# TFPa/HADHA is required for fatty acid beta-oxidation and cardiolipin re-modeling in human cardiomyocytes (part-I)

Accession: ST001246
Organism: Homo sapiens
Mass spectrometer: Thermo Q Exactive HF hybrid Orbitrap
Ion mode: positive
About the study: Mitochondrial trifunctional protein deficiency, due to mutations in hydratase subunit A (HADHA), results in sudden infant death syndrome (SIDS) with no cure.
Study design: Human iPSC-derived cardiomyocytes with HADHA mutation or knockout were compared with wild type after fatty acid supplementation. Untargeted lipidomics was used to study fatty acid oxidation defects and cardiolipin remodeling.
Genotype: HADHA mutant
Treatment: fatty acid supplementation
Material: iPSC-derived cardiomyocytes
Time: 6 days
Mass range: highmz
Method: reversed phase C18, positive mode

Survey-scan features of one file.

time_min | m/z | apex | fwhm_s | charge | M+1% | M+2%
5.74 | 1452.0787 | 1.2e6 | 3 | 1 | 102 | -
5.74 | 1586.1347 | 1.1e6 | 4 | 1 | 67 | -
5.74 | 1618.1255 | 4.9e5 | 6 | 1 | 63 | -
5.78 | 1650.2414 | 8.1e5 | 7 | 1 | 100 | 56
5.78 | 1684.1730 | 7.7e5 | 5 | 1 | 111 | 54
5.78 | 1584.2279 | 2.1e6 | 7 | 1 | 88 | -
5.78 | 1590.1874 | 1.9e6 | 6 | 1 | 92 | 52
5.78 | 1530.1202 | 1.5e6 | 5 | 1 | 97 | 49
5.78 | 1524.1713 | 1.4e6 | 7 | 1 | 76 | -
5.78 | 1620.1548 | 7.1e5 | 5 | 1 | 96 | 49
5.79 | 1543.2195 | 6.2e5 | 3 | 1 | 52 | -
5.79 | 1526.0892 | 4.6e5 | 4 | 1 | 107 | -
5.80 | 1549.1792 | 7.4e5 | 4 | 1 | 66 | 33
5.80 | 1612.1557 | 5.3e5 | 5 | 1 | 94 | -
5.80 | 1610.2458 | 4.4e5 | 3 | 1 | 75 | -
5.81 | 1428.0790 | 8.2e5 | 3 | 1 | 86 | -
5.84 | 1236.9636 | 1.1e6 | 2 | 1 | 85 | 38
5.84 | 1342.9274 | 1.4e6 | 3 | 1 | 87 | 42
5.84 | 1214.9819 | 1.2e6 | 3 | 1 | 93 | 40
5.84 | 1378.0643 | 4.9e5 | 2 | 1 | 94 | 40
5.85 | 1544.1175 | 1.1e6 | 5 | 1 | 89 | -
5.85 | 1475.1657 | 4.9e5 | 1 | 1 | 38 | -
5.86 | 1426.0607 | 1.1e6 | 3 | 1 | 95 | -
5.87 | 1404.0791 | 7.4e6 | 3 | 1 | 86 | 40
5.87 | 1494.0942 | 6.3e5 | 5 | 1 | 89 | -
5.87 | 1537.1313 | 4.7e5 | 2 | - | - | -
5.88 | 1472.1051 | 2.9e6 | 4 | 1 | 89 | 41
5.88 | 1476.0726 | 1.2e6 | 4 | 1 | 93 | 55
5.90 | 1504.1102 | 3.4e7 | 3 | 1 | 96 | 52
5.90 | 1454.0942 | 2.2e7 | 3 | 1 | 91 | 48
5.90 | 1564.1660 | 1.3e7 | 3 | 1 | 100 | 55
5.90 | 1522.1178 | 6.3e6 | 4 | 1 | 100 | 51
5.90 | 1511.1891 | 5.1e6 | 3 | 1 | 98 | 49
5.90 | 1430.0935 | 2.8e6 | 4 | 1 | 86 | 41
5.90 | 1624.2235 | 2.5e6 | 3 | 1 | 97 | 56
5.90 | 1526.0883 | 1.5e6 | 4 | 1 | 108 | -
5.90 | 1461.1735 | 1.4e6 | 3 | 1 | 100 | 52
5.90 | 1571.2428 | 1.4e6 | 3 | 1 | 95 | -
5.90 | 1582.1780 | 9.5e5 | 4 | 1 | 100 | 44
5.90 | 1650.2390 | 9.5e5 | 3 | 1 | 90 | 57
5.90 | 1355.8754 | 8.2e5 | 4 | 1 | 88 | 33
5.90 | 1594.1341 | 7.3e5 | 5 | 1 | 113 | 66
5.90 | 1586.1420 | 6.6e5 | 5 | 1 | 100 | -
5.90 | 1597.2576 | 5.1e5 | 3 | 1 | 92 | 37
5.90 | 1493.1114 | 5.0e5 | 3 | - | - | -
5.90 | 1377.8579 | 5.0e5 | 6 | 1 | 80 | 34
5.91 | 1590.1821 | 3.7e6 | 3 | 1 | 105 | 54
5.91 | 1537.2071 | 1.6e6 | 3 | 1 | 101 | 49
5.91 | 1487.1961 | 8.9e5 | 4 | 1 | 99 | -
5.91 | 1550.1422 | 5.6e5 | 2 | - | - | -
5.93 | 1480.1096 | 1.5e7 | 4 | 1 | 90 | 47
5.93 | 1530.1233 | 9.8e6 | 4 | 1 | 95 | 53
5.93 | 1574.2085 | 4.9e6 | 3 | 1 | 100 | -
5.93 | 1464.1342 | 2.2e6 | 3 | 1 | 86 | 47
5.93 | 1616.2027 | 4.8e5 | 3 | 1 | 92 | 60
5.93 | 1514.1501 | 1.7e7 | 4 | 1 | 94 | 50
5.93 | 1521.2281 | 1.6e6 | 3 | 1 | 85 | 40
5.93 | 1458.1122 | 1.3e6 | 5 | 1 | 29 | 9
5.93 | 1498.1214 | 1.1e6 | 5 | 1 | 92 | 45
5.93 | 1528.0946 | 8.8e5 | 4 | 1 | 54 | -
5.93 | 1556.1359 | 8.7e5 | 4 | 1 | 109 | -
5.93 | 1502.0864 | 7.4e5 | 5 | 1 | 110 | -
5.93 | 1553.1062 | 5.7e5 | 4 | 1 | 63 | -
5.95 | 1524.1987 | 1.0e7 | 3 | 1 | 92 | 46
5.95 | 1540.1660 | 9.5e6 | 3 | 1 | 100 | 50
5.95 | 1490.1520 | 6.0e6 | 4 | 1 | 92 | 46
5.95 | 1536.1305 | 2.1e6 | 3 | 1 | 81 | -
5.95 | 1548.1348 | 2.1e6 | 5 | 1 | 95 | -
5.95 | 1547.2435 | 7.6e5 | 3 | 1 | 96 | 37
5.95 | 1467.1538 | 5.2e5 | 4 | - | - | -
5.96 | 1562.1433 | 1.4e6 | 5 | 1 | 95 | -
5.97 | 1512.1294 | 8.9e5 | 3 | 1 | 105 | -
5.97 | 1580.1472 | 5.1e5 | 3 | - | - | -
5.97 | 1588.1557 | 5.9e5 | 4 | 1 | 72 | -
5.97 | 1546.1690 | 4.7e5 | 2 | - | - | -
5.99 | 1550.2110 | 1.4e7 | 4 | 1 | 95 | 47
5.99 | 1572.1942 | 1.8e6 | 3 | - | - | -
5.99 | 1538.1462 | 1.5e6 | 5 | 1 | 92 | -
5.99 | 1573.1755 | 1.4e6 | 3 | - | - | -
5.99 | 1575.1885 | 5.5e5 | 4 | - | - | -
6.00 | 1517.1688 | 4.7e6 | 8 | 1 | 51 | -
6.00 | 1584.2159 | 4.6e6 | 3 | - | - | -
6.00 | 1600.2854 | 2.0e6 | 2 | 1 | 53 | -
6.00 | 1573.2735 | 9.1e5 | 5 | 1 | 101 | 53
6.00 | 1629.1678 | 6.2e5 | 4 | 1 | 84 | -
6.00 | 1549.2036 | 6.0e5 | 4 | - | - | -
6.00 | 1614.1798 | 5.1e5 | 4 | - | - | -
6.00 | 1580.6693 | 4.7e5 | 6 | - | - | -
6.00 | 1621.2636 | 4.6e5 | 3 | 1 | 115 | 52
6.03 | 1598.7082 | 1.6e6 | 3 | 1 | 63 | 37
6.03 | 1204.4023 | 1.3e6 | 4 | 2 | 164 | -
6.03 | 1598.2058 | 8.2e6 | 4 | 1 | 96 | 50
6.03 | 1543.1852 | 1.7e6 | 4 | 1 | 51 | 18
6.03 | 1587.7134 | 1.1e6 | 4 | 2 | 112 | -
6.03 | 1611.7148 | 5.4e5 | 2 | 1 | 54 | 51
6.03 | 1575.9812 | 5.3e5 | 4 | 2 | 118 | -
6.04 | 1576.2261 | 8.6e7 | 4 | 1 | 97 | 50
6.04 | 1602.2388 | 1.4e7 | 3 | 1 | 105 | 55
6.04 | 1606.1741 | 1.6e6 | 8 | 1 | 114 | 66
6.04 | 1610.2394 | 1.5e6 | 5 | 1 | 91 | 60
6.04 | 1587.2166 | 1.4e6 | 7 | 1 | 89 | -
6.04 | 1568.1910 | 1.2e6 | 9 | 1 | 88 | 49
6.04 | 1624.2212 | 9.9e5 | 2 | 1 | 95 | 89
6.04 | 1519.1804 | 8.6e5 | 5 | - | - | -
6.04 | 1589.6882 | 7.4e5 | 2 | 1 | 57 | -
6.04 | 1548.1911 | 6.0e5 | 4 | - | - | -
6.04 | 1602.6975 | 5.7e5 | 2 | 1 | 107 | 70
6.04 | 1632.2090 | 5.3e5 | 3 | 1 | 107 | -
6.04 | 1984.4969 | 4.8e5 | 2 | 1 | 90 | -
6.04 | 1983.9941 | 4.7e5 | 2 | 1 | 72 | 82
6.04 | 1528.1636 | 4.6e5 | 3 | 1 | 79 | 59
6.05 | 1590.1624 | 1.2e6 | 5 | - | - | -
6.05 | 1593.6708 | 4.4e5 | 3 | 1 | 100 | -
6.08 | 1558.1789 | 1.9e7 | 4 | 1 | 97 | 51
6.08 | 1584.1940 | 6.5e6 | 4 | 1 | 104 | 52
6.08 | 1580.1550 | 3.8e6 | 4 | 1 | 107 | 57
6.08 | 1498.1210 | 1.0e6 | 5 | 1 | 112 | 58
6.08 | 1628.2600 | 8.5e5 | 4 | 1 | 110 | -
6.08 | 1593.1823 | 6.9e5 | 5 | 1 | 78 | 30
6.08 | 1522.1155 | 6.1e5 | 5 | 1 | 86 | -
6.08 | 1540.1320 | 2.1e7 | 3 | 1 | 96 | 50
6.08 | 1566.1464 | 5.0e6 | 3 | 1 | 91 | 48
6.08 | 1562.1091 | 4.7e6 | 4 | 1 | 100 | 50
6.08 | 1588.1315 | 1.6e6 | 3 | 1 | 98 | -
6.08 | 1524.1353 | 1.2e6 | 4 | 1 | 85 | 49
6.08 | 1614.1541 | 6.8e5 | 4 | 1 | 105 | 59
6.08 | 1532.1644 | 4.6e5 | 3 | 1 | 89 | -
6.08 | 1956.4228 | 4.4e5 | 3 | 2 | 123 | -
6.11 | 1490.1163 | 3.6e6 | 2 | 1 | 93 | 42
6.11 | 1584.0941 | 7.1e5 | 3 | 1 | 104 | 55
6.12 | 1512.0983 | 1.3e6 | 3 | 1 | 90 | 46
6.13 | 1440.1009 | 6.8e5 | 4 | 1 | 94 | 44
6.15 | 1462.0825 | 4.5e5 | 3 | 1 | 88 | 43
6.17 | 1359.8489 | 2.4e7 | 4 | 1 | 77 | 34
6.17 | 1337.8666 | 6.9e6 | 4 | 1 | 73 | 33
6.17 | 1466.1158 | 1.2e6 | 3 | 1 | 87 | 46
6.17 | 1231.0552 | 9.5e5 | 2 | 1 | 82 | 38
6.17 | 1474.1208 | 7.6e5 | 3 | 1 | 92 | 47
6.17 | 1488.0977 | 5.9e5 | 2 | 1 | 101 | -
6.17 | 1564.1576 | 4.4e5 | 4 | 1 | 105 | -
6.18 | 1543.1906 | 8.8e5 | 4 | 1 | 50 | -
6.18 | 1560.1923 | 6.8e5 | 6 | 1 | 92 | 45
6.18 | 1568.2001 | 6.1e5 | 6 | 1 | 95 | 60
6.19 | 1536.0900 | 4.5e5 | 5 | 1 | 107 | -
6.20 | 1333.8329 | 7.2e6 | 5 | 1 | 72 | 33
6.20 | 1311.8509 | 2.9e6 | 4 | 1 | 78 | 35
6.20 | 1545.0966 | 4.7e5 | 6 | 1 | 77 | -
6.21 | 1500.1363 | 2.0e7 | 4 | 1 | 94 | 48
6.21 | 1492.1318 | 1.7e7 | 4 | 1 | 92 | 43
6.21 | 1508.1407 | 6.0e6 | 4 | 1 | 94 | 49
6.21 | 1514.1120 | 4.3e6 | 4 | 1 | 91 | 60
6.21 | 1522.1168 | 3.2e6 | 5 | 1 | 105 | 66
6.21 | 1542.1883 | 9.4e5 | 3 | - | - | -
6.21 | 1530.1278 | 9.3e5 | 5 | 1 | 97 | 61
6.21 | 1586.2088 | 5.8e5 | 4 | 1 | 89 | -
6.21 | 1594.2144 | 4.7e5 | 5 | 1 | 99 | 47
6.23 | 1518.1441 | 2.2e6 | 4 | 1 | 86 | 44
6.23 | 1526.1513 | 3.1e6 | 4 | 1 | 100 | 48
6.23 | 1534.1679 | 1.4e6 | 6 | 1 | 103 | 39
6.23 | 1540.1280 | 7.4e5 | 5 | 1 | 83 | -
6.26 | 1548.1334 | 9.3e5 | 3 | 1 | 92 | 55
6.26 | 1556.1437 | 4.5e5 | 3 | 1 | 99 | 33
6.33 | 1265.8485 | 9.5e5 | 4 | 1 | 74 | 30
6.33 | 1287.8302 | 8.8e5 | 4 | 1 | 79 | 37
6.37 | 1560.1740 | 6.3e5 | 3 | 1 | 99 | 58
6.37 | 1534.1581 | 1.5e6 | 3 | 1 | 97 | 51
6.37 | 1556.1385 | 7.9e5 | 4 | 1 | 101 | 56
6.39 | 1508.1428 | 1.1e6 | 3 | 1 | 96 | 51
6.39 | 1530.1231 | 5.7e5 | 3 | 1 | 100 | 55
6.51 | 1587.2158 | 8.8e5 | 2 | 1 | 108 | 65
6.51 | 1482.1246 | 4.7e5 | 4 | 1 | 94 | 54
6.52 | 1460.1418 | 9.3e5 | 4 | 1 | 95 | 47
6.53 | 1565.2341 | 2.9e6 | 4 | 1 | 99 | 59
6.53 | 1607.7954 | 9.2e5 | 4 | 1 | 37 | -
6.53 | 1599.7482 | 4.9e5 | 4 | 1 | 73 | -
6.56 | 1626.3614 | 2.3e7 | 3 | 1 | 104 | 55
6.56 | 1600.3468 | 1.5e7 | 3 | 1 | 103 | 56
6.56 | 1543.2515 | 5.3e6 | 4 | 1 | 102 | 53
6.56 | 1648.3431 | 5.2e6 | 4 | 1 | 116 | 61
6.56 | 1611.2768 | 4.5e6 | 3 | 1 | 101 | 57
6.56 | 1622.3306 | 3.5e6 | 4 | 1 | 101 | 61
6.56 | 1633.2571 | 2.3e6 | 4 | 1 | 110 | 52
6.56 | 1517.2356 | 1.8e6 | 3 | 1 | 92 | 67
6.56 | 1585.2627 | 1.6e6 | 3 | 1 | 96 | 48
6.56 | 1528.1686 | 1.4e6 | 4 | 1 | 98 | 49
6.56 | 1242.0042 | 1.2e6 | 4 | 2 | 176 | -
6.56 | 1228.9969 | 1.1e6 | 4 | 2 | 161 | -
6.56 | 1635.8425 | 9.4e5 | 3 | 1 | 84 | 70
6.56 | 1539.2184 | 9.3e5 | 4 | 1 | 92 | 75
6.56 | 1569.2685 | 9.2e5 | 4 | 1 | 84 | 50
6.56 | 1648.8501 | 7.6e5 | 3 | 1 | 72 | 21
6.56 | 1624.8514 | 6.2e5 | 3 | 2 | 194 | -
6.56 | 1596.1950 | 5.5e5 | 3 | 1 | 110 | 68
6.56 | 1591.2507 | 4.9e5 | 5 | 1 | 92 | -
6.56 | 1627.7830 | 4.7e5 | 3 | 1 | 158 | -
6.56 | 1655.2357 | 4.6e5 | 6 | 1 | 111 | 70
6.56 | 1609.2488 | 4.6e5 | 3 | 1 | 81 | -
6.56 | 1652.8010 | 4.6e5 | 4 | 2 | 106 | -
6.56 | 1550.1470 | 4.4e5 | 4 | - | - | -
6.57 | 1574.3340 | 2.2e6 | 3 | 1 | 109 | 57
